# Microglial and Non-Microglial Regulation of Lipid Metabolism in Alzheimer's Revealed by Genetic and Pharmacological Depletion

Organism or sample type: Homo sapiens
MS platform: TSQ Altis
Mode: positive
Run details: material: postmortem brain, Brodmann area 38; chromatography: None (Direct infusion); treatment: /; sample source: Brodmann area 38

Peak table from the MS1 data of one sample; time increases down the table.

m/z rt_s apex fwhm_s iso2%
608.6 406 1.5e5 6 -
892.0 406 2.4e5 30 -
623.9 406 2.4e5 18 -
904.7 406 2.4e5 31 -
857.2 407 2.5e5 30 -
959.1 407 2.4e5 18 -
887.6 407 2.4e5 21 -
838.1 407 2.3e5 5 -
925.0 407 2.2e5 5 -
996.9 408 2.6e5 10 -
911.2 408 2.5e5 19 -
909.0 408 2.3e5 6 -
994.7 408 2.3e5 88 -
628.2 408 1.5e5 5 -
672.4 409 2.6e5 24 -
607.7 409 2.5e5 10 -
716.0 409 2.4e5 10 -
983.4 409 2.2e5 8 -
998.7 409 2.2e5 34 -
637.7 410 2.6e5 6 -
654.2 410 2.5e5 10 -
980.4 410 2.2e5 8 -
879.2 410 1.8e5 6 -
974.1 410 1.8e5 5 -
893.2 411 1.5e5 6 -
952.5 412 2.4e5 10 -
643.5 412 2.4e5 6 -
998.9 414 2.1e5 6 -
667.6 414 2.0e5 5 -
